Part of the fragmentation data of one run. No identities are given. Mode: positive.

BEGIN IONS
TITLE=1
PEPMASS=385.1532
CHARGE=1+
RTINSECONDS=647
56.9690 18
71.0410 16
72.9640 15
80.9920 20
83.9850 21
101.0260 24
111.0130 45
129.0500 93
143.0611 62
147.0320 46
184.1561 22
202.0390 100
216.1870 22
227.0221 34
227.9301 40
250.2170 22
285.1660 21
354.9700 21
END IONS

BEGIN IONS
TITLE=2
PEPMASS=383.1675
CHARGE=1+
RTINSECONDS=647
56.9040 33
95.0921 26
109.1501 67
121.0520 48
123.1440 100
159.0951 25
165.0890 24
176.9611 25
179.1391 33
202.0910 35
203.0330 47
213.0400 33
219.1210 31
295.1720 29
319.1440 47
327.1420 51
347.2110 24
365.1571 63
END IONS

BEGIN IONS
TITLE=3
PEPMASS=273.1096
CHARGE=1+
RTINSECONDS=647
57.0441 39
69.0180 38
81.0420 60
109.0300 37
121.0920 34
123.1560 32
134.9831 30
147.0971 35
158.9880 35
163.0710 36
175.0941 41
196.1130 44
199.1660 48
203.0350 32
215.0970 37
227.1770 30
254.9620 100
255.3180 77
END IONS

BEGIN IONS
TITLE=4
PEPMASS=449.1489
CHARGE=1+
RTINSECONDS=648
57.0341 4
83.0320 3
119.0021 4
133.0421 4
134.9740 3
337.0840 72
393.0591 100
414.1550 3
END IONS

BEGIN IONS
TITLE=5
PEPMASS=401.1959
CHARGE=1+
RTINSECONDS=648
69.0000 5
105.1150 84
119.1150 100
121.1000 8
123.0301 23
128.9001 6
133.0650 7
135.1170 6
137.0471 10
139.0811 6
178.9180 6
185.0301 5
251.2300 6
259.8730 6
327.3310 7
343.1280 6
369.1771 7
383.2141 10
END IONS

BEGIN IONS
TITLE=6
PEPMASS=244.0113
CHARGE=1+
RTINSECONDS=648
54.9150 22
56.9770 12
69.0580 56
73.0290 18
81.0441 10
83.1091 22
84.0430 11
97.0410 9
98.9521 15
101.1281 13
102.0740 22
105.0121 9
115.0810 100
131.9410 12
161.9570 36
189.0281 10
218.1390 9
228.1911 22
END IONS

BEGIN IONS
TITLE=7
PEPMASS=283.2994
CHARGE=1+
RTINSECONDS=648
57.0190 3
88.0851 40
142.0441 100
END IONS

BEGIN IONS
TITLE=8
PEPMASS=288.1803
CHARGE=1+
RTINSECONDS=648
54.9881 9
56.9450 16
69.0280 9
73.9900 25
81.0341 11
84.9931 18
86.0971 14
95.1160 11
111.0300 10
123.0951 16
158.9890 87
169.0860 10
197.0110 9
202.1360 12
203.0951 23
215.0941 100
225.0421 9
270.0410 16
END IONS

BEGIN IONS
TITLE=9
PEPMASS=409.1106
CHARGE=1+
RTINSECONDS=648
71.0410 16
84.9980 13
95.0270 20
100.9700 16
102.0160 20
202.0550 20
228.9570 100
237.0960 12
251.1691 12
270.9610 56
271.3241 36
333.1031 12
335.0950 16
341.1770 14
345.9190 16
346.9940 12
348.9641 26
391.0790 12
END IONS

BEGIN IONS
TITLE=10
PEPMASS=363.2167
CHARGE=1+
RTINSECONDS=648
56.9921 36
58.0030 12
81.0680 24
84.0880 14
102.1170 37
123.0390 49
143.0850 26
144.9790 15
149.0020 100
159.0010 8
184.1980 18
202.0701 63
216.1001 15
284.2010 8
284.7520 16
285.1910 9
302.2260 8
345.1930 9
END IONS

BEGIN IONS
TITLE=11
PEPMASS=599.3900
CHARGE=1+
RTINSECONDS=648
84.0300 38
98.9800 31
119.1051 31
123.1521 59
184.0350 61
202.0141 33
216.1521 32
246.1190 71
324.1840 30
325.7140 80
334.8490 65
375.6551 38
447.8231 46
464.1500 27
485.1610 25
494.8791 24
498.2751 100
565.5130 25
END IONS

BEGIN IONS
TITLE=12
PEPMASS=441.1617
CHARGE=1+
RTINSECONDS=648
73.0150 7
73.9820 4
91.0111 17
123.0351 11
133.0100 24
147.0521 6
149.0250 21
167.0200 25
221.0750 70
238.9940 100
255.0870 8
285.1110 5
299.0040 22
302.9891 5
343.0881 6
355.0280 15
373.0491 4
425.2020 7
END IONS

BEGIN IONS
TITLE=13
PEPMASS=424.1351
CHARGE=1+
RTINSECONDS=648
84.9571 9
99.0101 100
102.1010 13
123.1591 27
143.1461 8
145.0721 12
156.0000 7
184.1281 13
202.0200 30
214.9400 7
216.2010 10
288.9380 7
324.1340 17
352.3151 14
373.9660 7
385.2730 12
406.1291 7
407.2870 12
END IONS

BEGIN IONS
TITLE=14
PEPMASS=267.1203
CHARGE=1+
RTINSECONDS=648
54.9670 38
56.9961 100
69.0210 41
81.0241 57
83.0521 37
84.9630 46
95.0850 54
97.1050 45
98.9780 69
109.1060 65
123.1200 69
133.0531 52
149.0480 48
151.0671 45
221.1650 38
231.0790 35
244.0920 33
248.9760 37
END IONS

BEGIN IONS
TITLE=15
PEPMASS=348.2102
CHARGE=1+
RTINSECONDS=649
56.9111 5
69.0060 7
89.0780 7
97.1230 6
99.0491 26
113.1070 25
117.0720 5
123.0960 16
143.0490 6
144.9790 9
162.0421 5
175.1021 6
184.1290 100
193.0010 5
202.0951 6
247.9150 7
330.0230 6
331.1131 9
END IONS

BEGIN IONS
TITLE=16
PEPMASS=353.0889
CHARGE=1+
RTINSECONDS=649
56.9230 13
80.9351 12
95.1290 12
99.0561 42
100.0580 25
109.1180 11
121.0580 16
123.1440 28
130.9841 10
165.0500 35
188.9731 100
208.8820 10
221.0110 12
237.1470 13
279.1351 10
293.1100 17
317.2821 10
335.2580 16
END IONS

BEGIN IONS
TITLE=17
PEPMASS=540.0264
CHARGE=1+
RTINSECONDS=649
80.9950 37
102.0850 51
169.1091 34
173.2180 32
216.1610 67
224.7960 51
284.7180 30
299.9360 31
300.9510 100
301.9600 31
302.2850 50
302.9780 31
361.1601 48
363.2090 34
417.1390 57
489.8201 30
503.6660 32
522.2640 38
END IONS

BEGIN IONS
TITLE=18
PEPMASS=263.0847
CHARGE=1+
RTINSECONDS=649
56.9940 5
81.0250 7
93.0190 5
95.0230 8
107.0941 6
109.0810 9
135.0770 7
161.0031 5
163.0361 23
164.0310 29
164.9720 20
175.0870 5
188.9851 5
202.9850 6
207.1621 5
217.0070 6
221.1111 100
245.1540 14
END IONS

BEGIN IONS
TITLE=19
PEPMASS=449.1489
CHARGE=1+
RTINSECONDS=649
98.8951 16
119.0970 10
120.0031 6
123.1161 13
133.9851 6
184.1500 7
202.1090 7
216.1161 10
284.8730 10
320.7700 10
337.1540 39
338.0981 73
355.0920 7
392.8631 11
393.1870 10
394.1170 100
414.2421 10
415.0080 7
END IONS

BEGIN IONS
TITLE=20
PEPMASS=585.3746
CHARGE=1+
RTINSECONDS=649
102.0480 77
123.0880 63
184.1000 58
202.1790 73
216.1210 100
284.0521 64
298.1460 10
302.1241 19
315.0010 10
324.2361 10
371.2870 46
385.3730 30
473.1240 13
479.8540 12
485.3551 32
498.7880 25
514.1760 13
567.2910 23
END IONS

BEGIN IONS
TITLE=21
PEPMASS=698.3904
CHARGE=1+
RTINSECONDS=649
73.0120 7
91.0620 6
123.1381 5
149.0480 25
167.0540 23
221.0840 61
225.0730 64
227.0770 10
239.0280 100
281.0930 7
295.1121 41
299.0331 48
313.1330 11
355.0091 9
358.8590 4
369.1190 25
498.3390 8
598.3190 7
END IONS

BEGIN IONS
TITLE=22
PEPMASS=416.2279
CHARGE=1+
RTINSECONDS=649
71.0471 7
72.9830 7
85.0480 6
90.9701 6
111.0000 8
114.9391 5
119.1070 100
120.1111 58
123.0640 19
128.9731 5
145.0510 6
147.0161 7
202.1020 40
216.2480 41
284.2100 7
344.9300 9
345.8510 18
398.2090 5
END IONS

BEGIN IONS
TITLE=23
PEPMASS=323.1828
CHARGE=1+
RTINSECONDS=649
57.0610 60
69.0460 35
83.0290 46
98.9041 100
113.0300 21
120.9230 26
123.0570 48
137.1191 24
144.9860 19
155.1410 25
220.9850 24
235.0420 20
241.0670 25
259.2460 19
263.2850 42
295.1341 31
305.0150 49
305.3571 25
END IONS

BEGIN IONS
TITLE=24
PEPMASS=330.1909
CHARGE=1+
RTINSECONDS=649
56.9861 17
73.9481 17
80.9380 21
84.0340 13
85.0110 17
86.1200 12
91.0371 100
99.0040 50
109.0630 13
114.9911 41
123.0971 47
144.9621 13
149.0441 40
202.0231 13
221.0640 16
222.9910 11
239.1760 16
241.0461 28
END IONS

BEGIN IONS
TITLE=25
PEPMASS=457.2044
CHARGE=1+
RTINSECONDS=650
86.1171 27
102.0410 37
119.0231 24
121.0041 56
123.0410 100
133.0100 46
136.9940 67
159.1921 33
202.1361 77
209.0760 24
210.9281 25
239.1681 28
246.2860 25
257.1090 28
267.1750 30
302.1870 23
357.1660 43
439.1460 42
END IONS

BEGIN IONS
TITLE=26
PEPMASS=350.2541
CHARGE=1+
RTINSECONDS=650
56.9631 24
84.0871 20
85.0771 16
99.0520 53
101.9211 18
105.1011 16
108.9620 16
121.1080 15
132.9961 69
135.0331 20
142.9921 49
145.0570 23
148.0011 21
171.0811 82
184.1690 29
202.1180 100
216.1661 47
332.2490 23
END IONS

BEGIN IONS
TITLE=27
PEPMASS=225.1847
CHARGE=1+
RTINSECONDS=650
54.9361 100
56.9730 5
69.0261 4
79.0600 13
81.0301 35
95.0250 3
99.0421 2
105.0561 25
109.0080 2
147.0600 5
150.9001 3
197.0401 3
207.0231 3
END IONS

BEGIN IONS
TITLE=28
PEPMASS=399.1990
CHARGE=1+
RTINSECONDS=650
56.9121 54
71.0170 39
81.0061 31
83.0770 24
101.0920 44
102.0940 39
110.9911 35
123.1230 92
128.9630 34
143.0941 44
145.0381 28
184.0511 34
193.0710 24
199.1501 56
202.0360 100
216.1151 32
284.8640 61
299.2110 25
END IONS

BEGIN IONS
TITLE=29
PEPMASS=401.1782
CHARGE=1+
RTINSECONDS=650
80.9520 8
119.0700 100
123.0040 34
135.0310 6
136.9840 8
142.9890 10
166.9980 5
179.1151 10
184.0411 16
197.0371 6
211.2461 7
252.9620 6
265.1701 5
284.0350 6
289.1340 6
327.2710 6
365.1511 6
383.0421 11
END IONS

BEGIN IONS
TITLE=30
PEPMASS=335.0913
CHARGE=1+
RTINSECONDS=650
56.9270 11
81.0770 22
83.9271 21
85.1170 26
91.0080 12
121.0300 100
123.1000 28
130.9110 9
143.1440 12
148.9960 69
165.0120 14
202.1461 48
203.1310 18
240.9870 49
277.0770 12
285.1350 15
306.9120 12
317.2460 32
END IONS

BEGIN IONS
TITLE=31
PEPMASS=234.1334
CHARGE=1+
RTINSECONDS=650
45.0121 28
54.9020 11
56.9870 6
82.9521 15
89.0730 12
95.0871 6
111.0330 56
128.8460 7
132.9820 6
146.8680 16
155.1381 47
160.0360 7
173.0461 68
173.8900 5
199.0670 10
206.1650 9
216.0310 8
217.1430 100
END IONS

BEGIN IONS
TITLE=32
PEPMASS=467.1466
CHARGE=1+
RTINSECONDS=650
81.0441 5
120.9320 7
123.1470 15
133.0440 4
151.1750 6
167.0061 5
268.2561 5
293.1410 4
337.0620 14
338.0370 16
385.2390 7
393.0530 40
393.6931 10
394.1731 100
411.1980 12
414.4440 5
449.3620 7
450.1160 20
END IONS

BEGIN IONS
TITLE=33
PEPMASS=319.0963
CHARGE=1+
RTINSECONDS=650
68.9381 3
83.0770 3
88.9971 4
94.9701 4
98.9700 30
102.0810 4
109.0421 7
121.0751 83
123.1100 9
143.0581 4
164.9830 4
202.0970 7
225.0600 47
241.2360 4
259.0600 4
273.1761 3
301.2120 10
319.0960 100
END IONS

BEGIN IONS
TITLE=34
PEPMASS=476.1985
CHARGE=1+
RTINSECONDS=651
102.0250 59
123.0970 70
149.0560 34
167.0311 37
167.9361 33
184.1610 29
202.1321 100
223.1500 31
225.8210 30
226.1720 30
226.9720 46
239.1470 34
240.1630 32
240.9550 34
297.9821 32
301.2470 34
334.7600 62
372.1890 70
END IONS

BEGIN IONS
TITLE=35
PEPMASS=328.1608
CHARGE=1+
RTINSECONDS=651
56.9580 6
81.0161 13
85.0870 16
91.0140 9
98.9271 20
102.0741 10
109.1450 5
123.1260 18
143.0660 10
196.1220 6
202.0730 17
216.1671 5
221.0421 54
225.0211 31
233.9720 5
239.0350 81
269.1330 6
328.1641 100
END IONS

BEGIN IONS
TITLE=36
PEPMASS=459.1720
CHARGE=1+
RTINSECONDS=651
91.0001 29
123.0820 41
148.9841 67
149.9670 34
158.9960 24
166.9261 64
202.0030 27
216.1181 75
221.0450 59
222.1150 44
224.8590 54
226.0150 70
239.1010 56
240.0291 85
246.0800 81
299.0630 41
299.9980 100
360.1910 37
END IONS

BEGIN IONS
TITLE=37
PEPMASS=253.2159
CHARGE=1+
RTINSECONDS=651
54.9610 22
56.9440 58
68.9910 36
83.0450 21
95.0051 40
97.0490 24
98.9150 83
109.1081 28
118.9651 19
123.0230 44
141.0670 60
159.0270 24
179.0341 75
193.1490 23
195.0650 20
197.1340 100
211.1400 23
235.0640 29
END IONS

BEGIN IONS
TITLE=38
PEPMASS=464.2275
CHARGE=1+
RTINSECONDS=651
72.8910 17
91.0131 10
110.9760 11
119.1100 100
123.0531 15
129.0051 11
133.1000 32
135.1370 22
149.0580 27
151.0680 44
167.0350 31
202.1030 10
265.1011 11
358.9490 13
359.9360 11
360.8850 61
361.1950 28
431.0370 35
END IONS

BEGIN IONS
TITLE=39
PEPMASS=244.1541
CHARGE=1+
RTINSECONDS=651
73.0250 23
81.0850 7
83.0880 100
84.9200 19
102.8781 7
107.1380 6
111.9960 12
121.1230 7
129.9160 9
144.0840 7
157.9290 7
159.9450 34
163.1700 10
180.0961 24
188.0880 9
215.9480 14
226.1750 43
244.1530 50
END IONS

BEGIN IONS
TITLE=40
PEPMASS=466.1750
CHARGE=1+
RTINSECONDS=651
102.1330 8
123.1290 34
181.0511 17
221.1410 9
277.0080 11
325.9870 8
337.1981 26
337.9420 20
392.7630 12
393.1581 43
393.9860 100
394.3000 75
407.3350 11
411.1180 40
413.3541 10
413.8170 8
448.9951 21
450.0950 25
END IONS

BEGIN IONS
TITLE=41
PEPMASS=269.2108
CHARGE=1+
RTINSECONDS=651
54.9330 31
56.9330 5
81.0440 4
83.0151 3
95.0420 2
99.0441 100
END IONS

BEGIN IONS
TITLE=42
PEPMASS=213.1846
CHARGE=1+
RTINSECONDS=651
57.0591 54
67.0970 14
69.0040 100
70.9921 16
81.0150 18
83.0210 19
97.1260 21
99.0210 50
107.0591 18
121.0810 19
125.8880 18
131.0880 45
140.9991 53
153.0070 17
157.0090 49
171.1760 21
185.0510 16
195.0920 21
END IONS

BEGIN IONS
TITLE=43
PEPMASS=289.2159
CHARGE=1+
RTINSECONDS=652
56.9760 2
80.9941 3
85.0390 2
99.0780 12
109.0270 3
121.0251 5
123.0460 4
133.0361 3
135.1660 2
147.1640 2
148.0520 100
163.0060 2
166.0891 63
168.1010 2
215.1950 3
228.9931 3
243.1661 3
271.1241 4
END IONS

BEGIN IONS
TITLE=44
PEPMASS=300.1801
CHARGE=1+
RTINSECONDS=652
56.9761 12
58.0000 7
69.0450 6
84.0350 7
85.1150 8
86.0471 97
102.0170 17
112.1180 8
115.0510 12
123.0470 63
143.1140 13
158.9180 9
164.9621 12
168.1060 14
176.1231 9
202.0910 15
216.2490 15
282.0930 100
END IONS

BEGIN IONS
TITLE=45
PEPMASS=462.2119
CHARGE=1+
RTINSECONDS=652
73.0360 14
91.0920 10
119.0640 3
133.0471 4
147.0390 2
149.0051 11
167.0440 7
223.0081 2
225.0730 4
227.0180 2
340.9171 16
342.9311 3
358.9530 100
429.1730 32
445.1980 4
END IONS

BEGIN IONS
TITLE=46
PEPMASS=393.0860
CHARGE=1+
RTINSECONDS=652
56.9520 10
83.0220 17
149.0160 3
149.9890 3
151.0490 5
159.0280 5
162.9461 2
174.9900 3
181.1381 2
193.1170 2
227.0810 3
239.0750 4
336.9680 100
375.2180 3
END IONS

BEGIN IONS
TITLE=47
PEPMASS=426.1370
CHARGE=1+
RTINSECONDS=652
56.9470 5
81.1141 5
84.0470 7
101.1220 11
123.1170 10
184.1210 8
202.0871 9
210.0580 5
228.9770 100
230.8521 8
271.0160 49
284.6890 8
289.1090 9
302.1431 7
326.2790 7
349.0790 18
355.2761 7
408.3510 5
END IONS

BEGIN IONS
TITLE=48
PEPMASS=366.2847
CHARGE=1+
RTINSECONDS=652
57.0090 59
58.9700 80
81.0100 49
84.0691 50
84.9271 78
99.0500 35
101.0751 100
102.1410 69
115.1530 46
123.0860 78
124.0880 41
142.9560 35
187.0670 51
202.1180 65
203.1111 38
284.7250 65
285.1020 38
331.3941 42
END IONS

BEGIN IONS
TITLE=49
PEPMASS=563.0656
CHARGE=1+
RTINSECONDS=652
123.1570 45
217.1800 77
263.0321 60
319.8201 55
321.0930 50
325.8191 100
330.2630 70
350.8160 90
426.9090 47
455.1010 97
491.4370 51
495.4011 49
502.6050 52
503.2991 52
512.2710 58
545.2070 75
546.0530 62
558.1370 84
END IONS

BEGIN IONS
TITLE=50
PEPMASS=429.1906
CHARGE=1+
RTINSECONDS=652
69.0120 8
72.9600 9
81.0250 9
84.0430 5
91.0220 8
99.0031 6
119.0490 44
120.0841 32
123.1150 16
133.0540 100
134.0130 50
149.0821 6
184.1800 5
202.0900 5
216.1070 83
341.9620 4
358.9570 14
360.0180 33
END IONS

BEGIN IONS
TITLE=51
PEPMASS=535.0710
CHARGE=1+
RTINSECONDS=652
61.9731 100
123.0030 11
148.8911 9
167.0501 14
184.1031 9
202.1651 8
213.1831 6
221.0871 15
225.0481 20
227.0251 18
239.2001 16
241.1650 6
299.2010 7
301.2021 9
370.9951 10
439.6930 34
517.2571 6
518.0861 19
END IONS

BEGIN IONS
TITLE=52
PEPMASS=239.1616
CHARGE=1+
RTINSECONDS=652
44.9251 21
56.9201 21
69.0141 8
72.9481 29
81.0240 11
89.1101 20
91.0170 53
95.0181 14
105.0600 25
123.1330 10
133.0640 15
137.0330 8
165.0340 13
179.0260 15
193.0670 14
197.0871 9
207.0511 8
221.0811 100
END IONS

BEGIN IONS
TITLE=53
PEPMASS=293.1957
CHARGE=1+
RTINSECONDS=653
81.0510 46
84.0470 28
102.0790 48
104.9430 18
106.0661 19
120.8931 80
122.1531 28
123.1240 100
145.0790 23
148.9800 27
197.1700 21
197.9380 31
202.0451 24
216.0340 29
217.0680 24
228.0161 18
246.3081 39
274.2180 27
END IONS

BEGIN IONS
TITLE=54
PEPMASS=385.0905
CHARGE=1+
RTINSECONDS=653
73.0160 16
91.0580 16
98.9960 7
102.1220 12
123.1170 9
148.9890 17
166.9840 17
184.1680 5
202.0090 10
221.0720 39
225.0280 100
227.0240 16
239.0800 45
281.0450 4
284.6980 7
295.0970 14
298.9940 28
313.1451 5
END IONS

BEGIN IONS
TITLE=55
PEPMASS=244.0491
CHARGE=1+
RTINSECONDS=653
54.9481 75
56.9570 9
68.9930 7
72.9651 23
81.0100 11
83.0571 100
85.0100 13
94.9950 10
97.0270 10
112.0250 10
121.0681 9
160.0360 24
163.1040 17
180.0770 28
181.0400 9
198.2540 10
216.0600 15
226.1451 55
END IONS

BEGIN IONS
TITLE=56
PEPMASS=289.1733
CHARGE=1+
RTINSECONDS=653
57.0600 62
81.1140 58
85.0340 67
98.9531 100
102.0000 47
109.1330 43
120.0110 62
120.9711 43
122.9891 84
127.1421 48
148.0361 42
168.0950 82
202.1151 67
230.1430 43
242.2461 64
244.1341 53
272.2411 67
273.2420 42
END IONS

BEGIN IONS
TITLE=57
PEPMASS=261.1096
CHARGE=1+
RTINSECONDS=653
56.9090 44
68.9740 41
95.1081 47
107.0531 40
109.1070 44
119.0350 44
120.9980 55
123.0840 64
133.1380 42
135.1770 47
147.0830 43
149.0471 76
159.9650 60
163.0410 38
165.1440 52
172.9200 53
203.0960 51
243.1410 100
END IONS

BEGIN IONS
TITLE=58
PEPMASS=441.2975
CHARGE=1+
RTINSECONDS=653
99.0100 100
102.0631 6
109.0900 5
110.8870 4
121.0230 5
123.0240 17
132.9630 7
137.1490 4
149.1761 3
180.9580 4
184.0791 9
202.1290 5
216.1290 6
234.0041 4
315.3071 4
352.0890 32
380.9180 4
381.2450 4
END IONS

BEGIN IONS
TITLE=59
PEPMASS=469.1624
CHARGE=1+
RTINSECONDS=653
102.0580 7
123.1001 20
133.0890 23
184.0101 10
202.0810 16
215.9860 8
303.2070 7
312.8201 10
319.0440 24
397.4360 9
397.8680 7
421.9801 10
423.2300 49
439.2340 10
441.1810 9
451.1941 68
452.1671 100
452.6811 10
END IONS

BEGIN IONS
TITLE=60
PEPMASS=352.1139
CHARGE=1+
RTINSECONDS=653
54.9430 9
58.0031 11
81.0200 15
84.0990 12
99.0081 100
101.0520 17
102.1110 17
123.0520 31
145.0510 9
171.2101 13
172.9741 10
184.0201 12
193.0960 9
201.9971 19
211.9870 45
216.1181 8
284.8120 9
352.1190 72
END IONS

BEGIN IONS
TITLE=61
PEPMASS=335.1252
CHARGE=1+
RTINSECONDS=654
56.9410 15
69.0521 6
85.0841 15
102.1250 13
111.1140 14
121.1171 100
123.0531 12
137.0440 7
142.9580 7
148.9600 48
189.1011 6
202.0850 19
202.9900 14
240.9711 67
261.1620 7
289.2360 7
299.2141 7
317.1870 20
END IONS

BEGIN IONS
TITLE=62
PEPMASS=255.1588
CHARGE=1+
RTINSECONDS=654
56.9410 41
69.0520 14
81.0240 14
90.9940 16
94.9380 22
99.0980 13
109.0971 44
121.1120 12
123.0670 17
135.0720 15
136.9870 14
139.0440 28
149.0980 25
151.0650 39
167.0230 20
195.1481 100
199.0640 13
237.0170 11
END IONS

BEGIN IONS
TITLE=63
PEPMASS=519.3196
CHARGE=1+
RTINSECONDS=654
72.9441 3
91.0401 4
100.0000 4
101.9770 34
120.9440 3
135.9940 5
166.9361 8
184.2100 6
220.9420 4
281.1290 6
298.9290 20
344.9240 6
415.0450 5
419.1700 10
453.3910 4
483.3510 17
500.9850 4
519.3181 100
END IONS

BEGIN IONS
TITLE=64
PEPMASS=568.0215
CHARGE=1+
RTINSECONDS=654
84.0760 41
96.9901 66
101.9370 41
123.0790 78
142.9541 35
184.1421 80
202.0800 81
284.0950 55
325.7601 40
348.8530 38
380.6790 37
404.3090 36
412.1880 54
426.2831 79
462.3760 69
527.1641 100
533.0060 62
550.2391 52
END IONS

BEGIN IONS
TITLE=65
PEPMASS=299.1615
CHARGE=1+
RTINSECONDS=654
54.9750 3
56.9361 5
69.0300 3
81.0230 3
83.0601 2
117.0300 9
133.0321 5
135.0541 9
143.0690 2
163.0290 6
163.9951 6
165.0331 18
195.1091 5
239.2361 2
280.7010 4
281.1021 100
283.0040 7
285.0891 2
END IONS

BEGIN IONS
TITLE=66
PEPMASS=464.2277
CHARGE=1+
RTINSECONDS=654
72.9590 16
81.0261 18
119.0440 62
120.0230 32
123.1180 29
132.9850 22
134.0790 15
135.1220 15
149.1270 19
151.0341 32
165.0411 18
166.9720 18
202.0581 15
360.0550 22
360.8321 24
361.2670 16
361.9211 100
432.0981 33
END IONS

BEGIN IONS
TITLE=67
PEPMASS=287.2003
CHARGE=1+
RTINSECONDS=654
54.9000 10
69.0140 21
97.0590 11
98.9660 43
113.0390 10
122.9980 8
134.9170 10
135.9401 9
160.9651 13
162.9411 7
171.1111 7
173.1601 9
200.9660 56
202.0381 100
241.2640 10
245.0620 8
269.1731 23
271.1230 8
END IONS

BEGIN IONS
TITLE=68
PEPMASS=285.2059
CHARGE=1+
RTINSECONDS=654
56.9890 40
62.9441 25
66.9420 26
80.9680 26
84.1030 86
85.0820 31
88.1090 24
99.0870 77
142.0831 49
143.0840 39
144.1371 39
145.0950 19
159.8371 29
202.1230 25
215.9180 42
225.1630 18
267.1330 40
268.9670 100
END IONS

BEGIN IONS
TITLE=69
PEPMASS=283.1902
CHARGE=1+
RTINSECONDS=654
88.0810 35
142.0511 100
END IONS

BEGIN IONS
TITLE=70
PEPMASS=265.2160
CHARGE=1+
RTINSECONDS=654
56.9960 100
69.0000 55
94.9921 55
107.0210 37
109.1340 72
110.9321 37
123.0421 53
133.0690 38
145.0770 52
149.0161 88
159.0360 52
163.0351 47
164.8980 38
167.1020 45
177.0930 57
209.1090 57
223.0831 59
247.2110 52
END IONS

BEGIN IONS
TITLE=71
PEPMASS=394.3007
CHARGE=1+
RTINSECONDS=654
83.0881 48
84.0060 50
99.1170 65
102.0250 37
123.0530 51
142.9771 42
201.8910 28
281.1640 29
299.0470 31
325.1580 26
336.9120 31
337.2260 30
337.7560 100
338.1500 94
366.1720 34
376.0070 34
376.3200 39
377.2260 47
END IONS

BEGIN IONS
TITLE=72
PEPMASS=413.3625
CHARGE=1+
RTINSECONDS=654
57.0540 12
71.0571 19
81.0140 20
82.9871 12
85.0660 34
100.9950 14
111.0200 21
118.9960 40
121.0090 20
123.0480 27
129.1310 35
133.0550 100
143.0631 19
150.8250 13
162.9410 12
202.0760 23
267.0390 16
301.1610 32
END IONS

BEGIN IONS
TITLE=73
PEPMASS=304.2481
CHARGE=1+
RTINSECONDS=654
54.9651 7
56.9230 11
69.0521 61
72.9090 7
80.9470 10
83.0380 8
91.1030 9
97.1340 11
99.0730 10
113.1310 100
115.1521 7
143.1100 11
182.0241 8
198.9661 12
215.2410 6
231.2081 6
285.9780 12
287.0900 12
END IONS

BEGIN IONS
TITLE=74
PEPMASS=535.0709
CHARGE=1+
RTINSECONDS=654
61.9241 3
73.0270 4
90.9930 3
123.1220 3
148.9740 15
166.9971 11
216.1191 3
221.0421 4
223.0690 6
239.0800 7
281.0740 13
282.9391 3
284.7050 3
299.0250 100
345.0030 10
358.9780 9
415.0480 33
503.0430 9
END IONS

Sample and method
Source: Homo sapiens
Mass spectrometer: Orbitrap Eclipse
Method: MS/MS in quadrupole linear ion trap
Material: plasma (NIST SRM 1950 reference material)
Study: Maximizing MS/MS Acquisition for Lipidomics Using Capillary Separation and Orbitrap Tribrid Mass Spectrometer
